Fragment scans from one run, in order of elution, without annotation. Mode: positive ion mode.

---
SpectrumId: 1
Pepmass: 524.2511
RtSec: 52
mzs: [451.164, 524.256, 395.100, 331.128, 507.226, 433.154, 387.192, 377.089]
intensities: [100, 23, 17, 11, 8, 7, 7, 5]

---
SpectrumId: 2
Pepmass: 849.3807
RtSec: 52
mzs: [435.163, 849.373, 437.192, 417.217, 416.213, 418.218, 415.210, 453.166, 433.237, 434.243]
intensities: [100, 58, 49, 21, 20, 10, 10, 9, 7, 7]

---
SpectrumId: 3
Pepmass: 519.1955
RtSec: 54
mzs: [437.193, 519.193, 459.175, 184.073, 416.214, 502.286]
intensities: [100, 24, 23, 9, 9, 8]

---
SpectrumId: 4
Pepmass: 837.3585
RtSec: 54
mzs: [453.166, 423.156, 837.368, 437.193, 422.205, 438.196]
intensities: [100, 65, 38, 7, 5, 5]

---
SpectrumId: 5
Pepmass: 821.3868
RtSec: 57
mzs: [437.192, 407.181, 821.382, 453.166, 423.157]
intensities: [100, 87, 71, 19, 5]

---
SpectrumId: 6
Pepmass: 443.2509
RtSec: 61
mzs: [443.256, 59.062, 263.132, 301.135, 119.088, 264.137, 398.202, 59.085]
intensities: [100, 30, 4, 3, 3, 2, 2, 2]

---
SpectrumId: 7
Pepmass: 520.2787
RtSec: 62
mzs: [503.230, 184.072, 447.170, 502.319, 217.099, 185.076]
intensities: [100, 11, 9, 6, 6, 4]

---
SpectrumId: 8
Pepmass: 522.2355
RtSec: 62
mzs: [449.149, 505.224, 393.087, 105.070, 385.166, 337.026, 265.105, 479.219, 260.991, 119.050]
intensities: [100, 98, 34, 13, 11, 10, 10, 6, 4, 4]

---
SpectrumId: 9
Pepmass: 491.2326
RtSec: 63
mzs: [491.230, 59.062, 432.232, 435.169, 414.194, 428.926, 409.168, 320.949, 431.157, 104.106, 128.954, 279.128, 119.084]
intensities: [100, 12, 12, 3, 2, 1, 1, 1, 1, 1, 1, 1, 1]

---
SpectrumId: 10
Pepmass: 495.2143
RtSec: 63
mzs: [495.211, 184.073, 477.316, 185.075, 435.155, 104.107, 125.000, 312.260]
intensities: [100, 24, 8, 6, 3, 2, 1, 1]

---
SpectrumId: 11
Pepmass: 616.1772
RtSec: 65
mzs: [616.174, 557.162, 599.434, 459.277, 556.269, 133.086, 500.236, 498.143, 338.220, 317.181, 453.178, 89.061, 177.110]
intensities: [100, 8, 5, 3, 2, 1, 1, 1, 1, 1, 1, 1, 1]

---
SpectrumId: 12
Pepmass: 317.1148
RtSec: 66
mzs: [317.114, 282.247, 300.262, 264.238, 246.227, 256.962, 254.257, 281.265, 281.243]
intensities: [100, 88, 54, 12, 9, 9, 6, 4, 4]

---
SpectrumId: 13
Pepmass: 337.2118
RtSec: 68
mzs: [337.209, 59.063, 133.066, 187.108, 279.087, 216.954, 159.116, 214.955]
intensities: [100, 91, 21, 10, 8, 6, 6, 4]

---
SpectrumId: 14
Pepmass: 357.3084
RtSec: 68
mzs: [59.063, 341.097, 340.174, 357.314, 284.114, 256.959, 228.054, 283.109, 227.035, 340.337, 340.304, 339.970, 214.952, 297.127, 227.053, 190.129, 340.277, 339.109]
intensities: [100, 93, 85, 84, 51, 46, 44, 23, 17, 17, 11, 11, 11, 8, 7, 6, 6, 6]

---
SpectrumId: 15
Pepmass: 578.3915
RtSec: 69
mzs: [520.339, 184.073, 578.391]
intensities: [100, 33, 19]

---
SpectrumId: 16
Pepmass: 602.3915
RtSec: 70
mzs: [544.338, 184.073, 602.392, 526.328]
intensities: [100, 29, 18, 4]

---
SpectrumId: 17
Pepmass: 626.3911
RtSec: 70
mzs: [568.337, 626.389, 184.072, 550.328]
intensities: [100, 14, 14, 7]

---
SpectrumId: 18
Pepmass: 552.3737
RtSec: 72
mzs: [494.320, 552.369, 184.072]
intensities: [100, 17, 10]

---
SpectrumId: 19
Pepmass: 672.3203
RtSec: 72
mzs: [590.317, 672.323, 531.247, 655.310, 509.202, 612.303, 599.258]
intensities: [100, 83, 34, 21, 20, 15, 5]

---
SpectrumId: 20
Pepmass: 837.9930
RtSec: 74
mzs: [566.321, 590.324, 542.320, 507.249, 531.244, 567.338, 543.325, 544.343, 568.334, 591.324, 483.239, 567.309, 483.257, 104.105, 508.264]
intensities: [100, 87, 60, 25, 21, 13, 12, 12, 10, 9, 7, 5, 5, 5, 4]

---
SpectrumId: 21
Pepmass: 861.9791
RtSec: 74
mzs: [590.317, 566.324, 861.974, 531.247, 591.328, 566.304, 507.248, 532.246, 567.342, 568.341, 508.246]
intensities: [100, 40, 27, 22, 22, 15, 9, 8, 7, 5, 4]

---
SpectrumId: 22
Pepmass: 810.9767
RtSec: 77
mzs: [810.973, 551.314, 104.106, 558.286, 542.333, 539.311, 551.812, 793.541, 559.305, 582.286, 544.349, 558.304, 526.318, 520.334, 559.284, 808.374, 502.329, 499.218]
intensities: [100, 5, 2, 2, 2, 2, 2, 2, 1, 1, 1, 1, 1, 1, 1, 1, 1, 1]

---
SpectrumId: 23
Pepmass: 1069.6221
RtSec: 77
mzs: [544.339, 1069.627, 568.339]
intensities: [100, 93, 46]

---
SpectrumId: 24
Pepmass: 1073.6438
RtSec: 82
mzs: [1073.638, 1061.654, 542.320, 520.338, 544.339, 566.320, 1062.658, 548.274, 1015.665, 545.340, 543.326, 483.251, 546.345, 547.359, 1063.683, 558.299, 568.338, 1037.636]
intensities: [100, 37, 25, 19, 11, 10, 7, 7, 7, 3, 3, 3, 2, 2, 2, 2, 2, 1]

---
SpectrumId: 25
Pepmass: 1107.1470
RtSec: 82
mzs: [1107.145, 582.292, 558.292, 542.321, 566.320, 543.340, 1088.625, 606.286, 1046.494, 1064.672, 1085.655, 847.521, 521.343, 606.310, 567.327, 584.279, 1061.644, 834.968]
intensities: [100, 18, 5, 4, 3, 2, 2, 2, 2, 2, 2, 1, 1, 1, 1, 1, 1, 1]

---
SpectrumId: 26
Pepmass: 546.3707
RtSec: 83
mzs: [184.073, 528.338, 185.076, 186.077, 104.107]
intensities: [100, 34, 16, 11, 10]

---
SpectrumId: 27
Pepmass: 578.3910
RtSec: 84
mzs: [520.338, 578.392, 184.073, 502.327]
intensities: [100, 14, 11, 8]

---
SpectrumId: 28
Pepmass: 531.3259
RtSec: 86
mzs: [520.335, 531.319, 483.248, 184.073, 521.341, 502.330, 104.107, 496.339, 518.323, 390.271]
intensities: [100, 42, 31, 14, 11, 9, 6, 6, 5, 5]

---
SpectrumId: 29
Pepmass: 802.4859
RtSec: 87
mzs: [542.320, 802.480, 543.325, 518.317, 483.243, 566.323, 520.334, 544.333, 568.340, 484.247, 459.248, 524.269, 184.073, 567.323, 507.248, 519.329]
intensities: [100, 96, 44, 21, 20, 19, 16, 10, 8, 6, 5, 5, 5, 4, 4, 4]

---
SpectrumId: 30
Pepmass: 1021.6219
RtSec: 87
mzs: [1021.626, 520.337, 496.336, 544.336]
intensities: [100, 95, 10, 10]

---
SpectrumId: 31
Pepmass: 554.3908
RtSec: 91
mzs: [496.339, 184.073, 554.392, 478.330]
intensities: [100, 20, 15, 8]

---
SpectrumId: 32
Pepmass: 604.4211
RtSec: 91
mzs: [546.354, 184.072, 528.343]
intensities: [100, 12, 5]

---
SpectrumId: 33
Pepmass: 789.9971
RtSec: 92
mzs: [518.319, 566.319, 459.247, 460.245, 496.335, 519.334, 104.105, 730.258, 534.284, 516.303, 542.325, 184.074, 732.437, 507.239]
intensities: [100, 34, 27, 12, 11, 9, 7, 7, 6, 6, 5, 4, 4, 4]

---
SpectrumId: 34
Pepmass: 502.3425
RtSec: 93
mzs: [502.345, 443.271, 361.272, 484.284, 485.347, 313.274, 359.203, 485.296, 104.107, 330.277, 399.246, 500.738, 287.232, 269.222, 161.019, 291.232, 203.179, 119.087]
intensities: [100, 20, 15, 8, 5, 3, 2, 2, 2, 2, 2, 1, 1, 1, 1, 1, 1, 1]

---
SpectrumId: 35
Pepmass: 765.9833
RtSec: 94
mzs: [518.321, 765.986, 459.248, 519.324]
intensities: [100, 29, 23, 11]

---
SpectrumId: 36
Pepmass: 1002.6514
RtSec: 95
mzs: [1002.657, 991.669, 496.339, 992.668, 518.319]
intensities: [100, 97, 22, 19, 12]

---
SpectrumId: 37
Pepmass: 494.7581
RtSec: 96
mzs: [184.072, 473.251, 478.321, 229.003, 477.201, 436.154, 435.155, 478.204, 477.230, 463.756, 449.201, 435.182, 104.106, 476.332]
intensities: [100, 69, 61, 48, 39, 33, 33, 26, 26, 26, 25, 17, 12, 9]

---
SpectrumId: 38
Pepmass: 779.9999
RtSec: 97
mzs: [518.320, 496.337, 568.334, 546.354, 779.997, 519.327, 459.244, 544.332, 497.342, 184.071, 509.264, 104.108]
intensities: [100, 53, 45, 33, 24, 17, 12, 6, 5, 5, 5, 4]

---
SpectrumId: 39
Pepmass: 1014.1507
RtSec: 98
mzs: [518.320, 1014.151, 519.324, 459.247, 460.251]
intensities: [100, 66, 57, 23, 9]

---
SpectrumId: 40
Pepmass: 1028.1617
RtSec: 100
mzs: [1028.164, 496.340, 1014.654, 1013.652, 991.664, 1015.653, 518.318, 1017.685, 519.323, 992.685, 544.337, 992.650, 1016.650, 497.340, 1016.685, 520.324, 459.250, 545.343]
intensities: [100, 32, 28, 24, 17, 17, 16, 14, 11, 7, 4, 4, 3, 3, 3, 3, 3, 3]

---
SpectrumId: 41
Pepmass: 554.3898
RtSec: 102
mzs: [496.338, 554.392, 184.073, 478.328]
intensities: [100, 14, 13, 9]

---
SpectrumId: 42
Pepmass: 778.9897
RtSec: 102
mzs: [518.319, 544.336, 778.992, 459.248, 485.262, 519.323, 545.337]
intensities: [100, 43, 35, 18, 9, 8, 5]

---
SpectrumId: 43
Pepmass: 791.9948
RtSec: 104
mzs: [544.339, 518.321, 792.002, 485.262, 459.248, 545.339, 592.363, 519.328]
intensities: [100, 53, 43, 18, 12, 9, 8, 4]

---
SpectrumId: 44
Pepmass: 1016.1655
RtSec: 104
mzs: [1016.165, 1013.659, 992.676, 1014.658, 991.666, 518.322, 496.340, 544.340, 991.700, 522.353, 520.319, 519.329, 497.340, 1013.613, 521.332, 993.557, 459.250, 460.256]
intensities: [100, 13, 13, 12, 11, 11, 9, 8, 7, 6, 5, 5, 4, 4, 3, 3, 2, 2]

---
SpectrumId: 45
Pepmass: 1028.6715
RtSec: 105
mzs: [1028.669, 496.339, 1017.690, 522.357, 544.334, 991.672, 1013.642, 518.322, 519.321, 1018.695, 533.328, 1016.681, 1014.639, 532.330, 459.241, 485.262]
intensities: [100, 22, 21, 6, 5, 5, 5, 4, 3, 2, 1, 1, 1, 1, 1, 1]

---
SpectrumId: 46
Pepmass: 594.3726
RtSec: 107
mzs: [535.277, 184.072, 534.287, 104.107, 478.263, 522.358, 431.188, 389.310, 411.290, 146.980, 419.189]
intensities: [100, 78, 11, 10, 9, 6, 5, 5, 5, 4, 4]

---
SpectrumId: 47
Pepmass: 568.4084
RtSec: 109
mzs: [510.356, 184.073, 568.403, 509.261, 550.322]
intensities: [100, 38, 18, 8, 5]

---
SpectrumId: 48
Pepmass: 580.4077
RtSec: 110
mzs: [522.353, 580.405, 184.073, 504.342]
intensities: [100, 15, 11, 8]

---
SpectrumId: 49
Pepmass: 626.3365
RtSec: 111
mzs: [544.335, 626.339, 485.263, 463.220, 566.318, 568.337]
intensities: [100, 87, 32, 24, 13, 11]

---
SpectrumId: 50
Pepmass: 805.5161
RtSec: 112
mzs: [544.336, 805.516, 545.337, 485.255, 486.269, 341.269, 745.424, 522.353, 518.318]
intensities: [100, 73, 56, 17, 8, 6, 6, 5, 5]

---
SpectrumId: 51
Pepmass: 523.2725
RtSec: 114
mzs: [184.073, 505.347, 185.076, 104.107, 105.111, 340.292, 124.999, 521.693]
intensities: [100, 61, 29, 22, 6, 6, 5, 5]

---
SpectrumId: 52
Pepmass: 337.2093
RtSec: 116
mzs: [59.063, 319.193, 337.213, 151.095, 320.285, 152.100, 279.093, 170.995, 89.061, 133.084]
intensities: [100, 58, 58, 31, 23, 21, 9, 7, 5, 5]

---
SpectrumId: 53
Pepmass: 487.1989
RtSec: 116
mzs: [487.199, 219.054, 353.132, 157.057, 429.246, 209.078, 485.655]
intensities: [100, 11, 6, 1, 1, 1, 1]

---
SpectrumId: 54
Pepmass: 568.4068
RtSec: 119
mzs: [510.355, 568.408, 184.073, 492.344]
intensities: [100, 15, 12, 7]

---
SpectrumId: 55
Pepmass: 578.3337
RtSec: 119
mzs: [578.335, 88.112, 520.338, 435.164, 519.308, 184.073, 548.312, 510.370, 561.299, 457.202, 279.161, 502.327, 491.234, 228.996, 205.090, 449.167, 491.225, 300.300]
intensities: [100, 21, 20, 7, 6, 4, 3, 3, 2, 2, 2, 2, 2, 2, 1, 1, 1, 1]

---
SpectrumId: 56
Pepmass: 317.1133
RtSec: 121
mzs: [317.113, 256.967, 257.264, 256.264, 87.046, 282.148, 102.095, 233.149, 282.246, 59.063, 268.235, 300.148, 88.049, 271.048, 282.212, 282.276, 88.118, 258.134]
intensities: [100, 11, 6, 4, 2, 2, 2, 2, 2, 2, 1, 1, 1, 1, 1, 1, 1, 1]

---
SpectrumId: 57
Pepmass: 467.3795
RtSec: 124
mzs: [467.384, 59.063, 414.344, 432.352, 450.387, 404.357, 409.327, 325.205, 450.359, 119.083, 450.148, 189.050, 404.377, 97.097]
intensities: [100, 27, 11, 8, 7, 7, 4, 3, 3, 2, 2, 2, 2, 1]

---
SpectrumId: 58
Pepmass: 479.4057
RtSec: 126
mzs: [479.405, 59.063, 223.060, 297.084, 207.032, 463.123, 281.052, 438.314, 462.256, 445.130, 419.201, 371.096, 299.062, 461.362, 435.173, 88.110, 155.033, 419.337]
intensities: [100, 12, 9, 8, 8, 5, 5, 3, 2, 2, 2, 2, 2, 1, 1, 1, 1, 1]

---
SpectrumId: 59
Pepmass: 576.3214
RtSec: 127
mzs: [576.323, 531.274, 88.113, 119.085, 397.201, 263.128, 411.176, 133.064, 307.114, 574.494]
intensities: [100, 24, 21, 8, 4, 4, 2, 2, 1, 1]

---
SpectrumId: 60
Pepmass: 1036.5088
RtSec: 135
mzs: [531.271, 1036.508, 548.297, 546.349, 547.351, 397.196]
intensities: [100, 69, 48, 9, 8, 5]

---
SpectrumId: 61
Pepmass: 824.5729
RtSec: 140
mzs: [824.574, 546.353, 465.237, 487.279, 568.328]
intensities: [100, 63, 13, 11, 7]

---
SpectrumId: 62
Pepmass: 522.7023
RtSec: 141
mzs: [184.072, 504.344, 506.343, 104.105, 124.999, 86.099, 258.104, 505.346, 104.115, 185.076, 339.297]
intensities: [100, 34, 9, 8, 6, 5, 5, 5, 5, 5, 4]

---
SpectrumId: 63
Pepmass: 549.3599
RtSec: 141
mzs: [549.361, 532.278, 490.289, 489.286, 119.085, 120.087, 133.066, 104.108, 398.198]
intensities: [100, 48, 24, 7, 7, 4, 3, 2, 2]

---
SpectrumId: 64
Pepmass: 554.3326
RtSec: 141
mzs: [554.336, 496.346, 546.357, 487.276, 104.107, 377.081, 503.247, 453.184, 433.151, 262.086, 184.076, 547.344, 547.373, 537.200, 447.215, 203.010, 355.070, 341.295]
intensities: [100, 71, 66, 26, 24, 20, 12, 11, 11, 10, 8, 8, 7, 7, 5, 5, 3, 3]

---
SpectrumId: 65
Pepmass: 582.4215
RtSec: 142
mzs: [524.370, 582.424, 184.073, 506.361]
intensities: [100, 14, 11, 9]

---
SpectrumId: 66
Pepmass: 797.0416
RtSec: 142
mzs: [546.354, 524.372, 487.279, 797.041, 547.357, 525.376]
intensities: [100, 71, 14, 13, 10, 7]

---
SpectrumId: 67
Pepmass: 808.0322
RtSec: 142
mzs: [546.353, 808.035, 487.279, 547.353]
intensities: [100, 27, 19, 14]

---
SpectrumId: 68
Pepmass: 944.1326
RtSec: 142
mzs: [944.138, 546.352, 816.011, 816.510, 104.108, 487.278, 547.370, 840.526, 547.330, 816.056, 884.567]
intensities: [100, 50, 23, 12, 7, 6, 6, 4, 4, 3, 2]

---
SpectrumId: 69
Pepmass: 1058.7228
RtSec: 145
mzs: [1047.733, 1058.718, 524.370, 1048.736, 546.352]
intensities: [100, 81, 21, 21, 11]

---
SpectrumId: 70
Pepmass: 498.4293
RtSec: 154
mzs: [498.425, 284.182, 285.179, 481.396, 283.176, 133.085, 89.062, 134.091, 481.288, 372.974, 239.153, 481.423, 177.110, 178.118, 179.116, 496.851, 119.082]
intensities: [100, 23, 19, 18, 12, 8, 4, 3, 3, 2, 2, 2, 2, 1, 1, 1, 1]

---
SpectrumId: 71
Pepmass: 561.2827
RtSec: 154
mzs: [561.283, 59.063, 502.291, 459.229, 520.255, 520.284, 502.322, 356.323, 501.114, 543.251, 305.260, 146.979, 146.989, 502.252]
intensities: [100, 9, 5, 5, 3, 3, 3, 3, 2, 1, 1, 1, 1, 1]

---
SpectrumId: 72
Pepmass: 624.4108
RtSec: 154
mzs: [624.417, 184.074, 506.303, 504.294, 59.062, 562.293, 520.297, 526.300, 562.339, 185.077, 524.351, 562.318, 524.379]
intensities: [100, 11, 11, 8, 6, 6, 6, 5, 5, 4, 2, 1, 1]

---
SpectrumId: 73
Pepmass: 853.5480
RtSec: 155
mzs: [853.540, 546.360, 546.335, 524.369, 660.292, 835.522, 217.105, 659.299, 638.302, 184.072, 525.363, 793.231, 793.270, 575.334, 524.348, 793.308, 793.471, 659.266]
intensities: [100, 10, 7, 6, 6, 6, 6, 5, 5, 5, 5, 4, 3, 3, 3, 2, 2, 2]

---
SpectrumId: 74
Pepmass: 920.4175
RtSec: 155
mzs: [920.410, 638.157, 637.297, 546.353, 656.180, 659.281, 594.184, 531.271, 594.157, 284.293, 532.271]
intensities: [100, 49, 9, 6, 5, 4, 4, 3, 3, 3, 2]

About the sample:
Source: Mus musculus
This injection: strain: C57BL/6; time: 16 weeks of age; treatment: high-fat diet plus streptozotocin; material: plasma
Dataset: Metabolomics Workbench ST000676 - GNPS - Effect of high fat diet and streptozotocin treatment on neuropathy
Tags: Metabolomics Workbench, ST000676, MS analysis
